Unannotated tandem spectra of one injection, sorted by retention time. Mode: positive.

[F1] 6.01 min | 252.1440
195.1072:156 196.1088:80 196.1202:62 208.1129:117 210.1286:141 222.1266:204 223.1351:151 236.1449:909 237.1509:999 238.1532:64

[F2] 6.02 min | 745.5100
681.9932:6 710.0178:5 745.5183:999

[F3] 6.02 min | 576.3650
114.0934:717 226.1943:810 512.8598:966 522.0408:999 569.2711:712

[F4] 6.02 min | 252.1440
195.1039:123 196.1143:139 208.1120:97 209.1205:110 210.1306:138 222.1289:210 223.1362:164 236.1447:910 237.1521:999 238.1567:169

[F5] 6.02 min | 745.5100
714.9685:5 728.3571:5 745.5181:999

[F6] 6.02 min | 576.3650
210.1569:986 512.3594:999

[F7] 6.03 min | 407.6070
100.1122:104 114.0920:999 196.1736:95 209.1656:128 210.1463:78 220.1851:109 228.1641:100 268.2108:102 268.7173:69 326.2802:84

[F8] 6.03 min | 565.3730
114.0923:694 210.1488:199 228.1613:206 341.2455:166 379.7766:359 436.3170:820 436.8169:446 492.8574:999 493.3580:726 499.8423:152

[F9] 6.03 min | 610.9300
114.0935:340 228.1587:531 341.2455:777 454.3294:383 538.4083:820 538.9116:742 601.9417:692 602.4392:443 602.9433:216 610.9388:999

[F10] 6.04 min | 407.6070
100.1130:122 114.0918:999 115.0942:64 148.1240:71 155.1324:109 196.1718:156 220.1841:67 228.1640:137 268.2167:83 326.2753:75

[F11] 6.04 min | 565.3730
114.0921:632 210.1504:238 228.1593:301 379.7728:200 408.2866:195 436.3137:609 436.8167:594 492.8568:999 493.3588:857 493.8611:346

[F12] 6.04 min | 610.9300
114.0923:712 228.1609:811 341.2467:776 481.8676:447 538.4088:999 538.9109:719 601.9406:644 602.4391:422 602.9471:381 610.9330:709

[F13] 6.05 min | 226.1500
67.0565:820 79.0545:999 81.0704:799 83.0853:534 91.0553:991 93.0707:947 95.0862:888 107.0841:580 107.0914:738 121.1026:775

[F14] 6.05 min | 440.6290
100.0764:212 114.0926:999 155.1355:97 196.1734:228 209.1668:158 210.1501:206 213.1996:109 228.1614:105 268.2192:134 326.2815:192

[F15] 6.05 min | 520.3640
114.0939:999 196.1679:140 210.1516:333 213.2075:145 227.1783:145 228.1637:413 268.2127:283 324.7552:147 341.2538:158 520.3620:177

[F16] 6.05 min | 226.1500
69.0714:442 79.0543:729 81.0714:788 91.0563:567 93.0689:999 93.0740:431 95.0846:492 107.0878:838 121.1011:611 131.0857:394

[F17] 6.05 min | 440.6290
100.0770:148 100.1123:177 114.0910:999 155.1295:132 196.1719:264 209.1670:148 210.1487:220 212.1740:139 326.2809:127 333.2712:105

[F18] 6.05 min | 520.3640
114.0925:999 196.1701:125 209.1685:207 210.1498:159 213.1961:148 220.1861:190 228.1659:194 268.2227:195 329.9341:171 397.3161:131

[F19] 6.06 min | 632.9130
632.4140:15 632.4708:43 632.9270:999 633.3107:14

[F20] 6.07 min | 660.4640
114.0916:124 538.4022:176 538.9028:160 587.9544:112 588.4419:142 594.9338:126 651.4755:999 651.9805:807 652.4698:200 652.4928:153

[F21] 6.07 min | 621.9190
228.1632:261 341.2480:302 436.3182:243 492.8556:437 493.3588:413 549.3990:999 549.9020:827 550.3984:233 612.9281:507 613.4320:550

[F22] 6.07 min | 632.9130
568.9020:999 615.9760:726

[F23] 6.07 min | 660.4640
228.1629:169 341.2443:182 538.4114:183 594.9377:263 601.9456:158 602.4418:158 642.4714:141 651.4752:999 651.9719:661 652.4846:250

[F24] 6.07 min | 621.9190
114.0924:259 228.1616:218 436.3147:250 492.8594:484 493.3592:328 549.4010:999 549.9044:707 550.4016:181 612.9318:407 613.4351:254

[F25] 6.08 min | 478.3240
96.0806:124 100.1141:155 114.0921:999 196.1684:337 210.1526:268 228.1618:242 268.2153:250 324.7545:171 326.2861:173 435.1992:201

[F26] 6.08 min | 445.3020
114.0910:999 155.1303:122 196.1708:178 209.1657:102 210.1506:128 212.1771:85 228.1617:169 268.2130:142 276.7281:84 326.2859:115

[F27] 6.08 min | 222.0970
165.0674:36 165.0770:28 166.0789:41 191.0735:39 205.0966:30 206.0971:137 207.1051:999 208.1065:103 208.1178:52

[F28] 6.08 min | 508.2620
114.0912:806 210.1505:322 228.1606:311 266.2105:274 279.2139:374 295.7004:266 323.2283:385 379.7762:917 416.8008:494 436.3225:999

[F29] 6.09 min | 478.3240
100.0790:267 114.0926:999 196.1716:264 210.1501:232 220.1876:130 228.1626:238 326.2849:179 341.2433:142 435.1992:163 478.3194:133

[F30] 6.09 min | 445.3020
114.0918:999 155.1311:116 196.1724:136 210.1488:115 228.1575:129 268.2126:112 268.7160:95 323.2378:106 326.2852:160 439.3663:121

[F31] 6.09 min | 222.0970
166.0815:30 191.0753:41 192.0824:39 206.0975:196 207.1043:999 208.1090:105 220.1104:35

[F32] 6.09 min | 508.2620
114.0929:999 210.1514:308 279.2054:299 286.2046:242 323.2247:230 379.7737:726 416.7971:373 417.2850:319 436.3130:223 436.8284:540

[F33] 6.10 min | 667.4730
146.0612:354 247.1084:999 248.1126:119 265.1189:166 283.1276:118 341.2451:97 428.1830:411 429.1857:150 658.4806:147 658.9852:196

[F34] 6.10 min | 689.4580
688.9719:77 689.3167:999 689.4706:779

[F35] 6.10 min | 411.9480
100.1116:157 114.0906:999 114.0971:442 196.1678:168 196.1785:143 209.1678:248 213.1982:201 268.2157:281 322.2516:168 333.2738:216

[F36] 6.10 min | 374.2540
100.1145:578 114.0901:999 114.0981:385 148.1199:271 196.1661:190 209.1745:293 210.1491:504 213.1953:595 227.1762:223 343.3089:223

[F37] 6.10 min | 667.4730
120.0823:103 146.0605:377 222.1498:133 247.1084:999 248.1133:129 265.1191:210 428.1825:504 429.1874:147 658.4853:87 658.9850:90

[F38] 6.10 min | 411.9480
100.1112:171 100.1193:124 114.0929:999 155.1314:269 196.1671:150 213.1954:217 214.2034:120 220.1857:228 268.2226:199 326.2782:250

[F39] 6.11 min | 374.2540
100.1120:999 100.1207:339 114.0895:799 114.0974:675 148.1262:244 182.1557:259 196.1691:484 209.1662:420 213.1972:350 326.7711:248

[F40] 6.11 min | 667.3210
146.0609:308 222.1516:141 247.1086:999 265.1197:191 283.1299:117 428.1825:516 429.1859:94 486.2651:81 658.4835:113 658.9857:130

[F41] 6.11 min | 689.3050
688.9697:37 689.3167:999 689.3873:7 689.4688:710

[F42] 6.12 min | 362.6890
72.0805:98 72.0841:182 84.0804:122 118.0660:379 129.1013:89 130.0857:88 146.0602:999 147.0634:93 147.1115:97 224.2040:89

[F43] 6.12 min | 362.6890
72.0815:187 84.0827:127 114.0895:107 118.0652:368 129.1015:89 130.0860:107 135.0686:90 146.0610:999 287.1141:62 287.1245:141

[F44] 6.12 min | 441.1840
83.0902:172 114.0908:999 155.1266:161 196.1698:233 209.1663:211 210.1530:193 213.1947:310 267.1209:182 296.2398:163 390.3140:163

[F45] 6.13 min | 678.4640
549.3985:418 549.9041:311 557.9138:318 605.9451:870 606.4468:999 612.9335:355 613.4365:302 669.4743:887 669.9738:976 670.4795:472

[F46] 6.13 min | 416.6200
79.0583:118 100.1100:331 114.0924:999 114.0989:265 126.0946:127 196.1688:272 201.1610:127 213.1962:289 266.2250:130 326.2926:132

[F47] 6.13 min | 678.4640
549.4013:468 549.9001:353 605.9423:846 606.4455:771 606.9474:328 612.9315:336 613.4338:308 669.4736:795 669.9780:999 670.4801:289

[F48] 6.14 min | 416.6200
100.1142:144 100.1204:131 114.0926:999 196.1669:169 209.1651:195 210.1457:125 210.1544:168 213.1970:140 220.1825:108 326.2843:109

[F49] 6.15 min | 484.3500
166.1249:157 265.2273:209 266.2128:999 267.2169:110 283.2381:501 284.2234:421 300.2667:98 301.2479:95 466.3583:75 466.3737:65

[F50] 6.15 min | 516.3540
100.0754:170 114.0917:999 133.0850:156 210.1486:305 213.2012:245 228.1623:230 268.2153:230 323.2351:218 341.2453:353 439.3651:151

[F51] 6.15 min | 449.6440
100.1180:120 114.0914:999 196.1695:155 209.1668:105 210.1449:100 212.1715:96 220.1867:97 227.1829:110 268.2140:143 299.2596:124

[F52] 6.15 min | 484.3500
100.1137:159 114.0912:90 166.1244:146 265.2275:245 266.2126:999 267.2139:145 283.2403:710 284.2233:392 301.2520:115 466.3632:147

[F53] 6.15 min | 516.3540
100.1156:134 114.0931:999 155.1289:217 196.1651:127 196.1741:211 210.1424:129 210.1523:300 213.1994:179 228.1598:281 268.2168:154

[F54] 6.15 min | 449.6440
100.1127:98 114.0926:999 209.1642:118 210.1504:114 220.1805:83 220.1901:196 228.1567:84 268.2245:92 323.2367:93 326.2814:167

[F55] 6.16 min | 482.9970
114.0916:999 196.1706:168 213.1941:94 228.1574:124 228.1666:93 266.2119:197 268.2151:180 283.2407:152 284.2259:114 341.2462:101

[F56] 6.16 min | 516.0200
100.0743:196 100.1101:182 114.0929:999 210.1526:378 228.1586:343 268.2185:543 276.7264:167 381.2956:174 435.3358:190 474.3903:218

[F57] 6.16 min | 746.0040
745.5057:32 745.5328:23 745.5654:8 746.0104:999 746.2815:9 746.4478:6

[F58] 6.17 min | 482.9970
114.0920:999 196.1717:190 209.1654:93 210.1485:118 220.1860:118 228.1614:164 268.2149:143 324.7577:113 326.2832:114 341.2453:127

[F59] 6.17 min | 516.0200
100.0783:191 114.0917:999 209.1647:152 212.1768:196 220.1863:148 268.2201:197 324.7507:211 324.7642:185 341.2450:166 417.8475:174

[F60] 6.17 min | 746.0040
745.5134:52 745.5682:11 746.0108:999 746.2749:5 746.3088:5 746.4166:5

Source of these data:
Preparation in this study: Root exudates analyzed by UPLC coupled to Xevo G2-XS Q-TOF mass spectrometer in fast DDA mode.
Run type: pooled QC
Data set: CoverCrop RootExudates LCMS/MS DDA
Tags: cover crops
Accession: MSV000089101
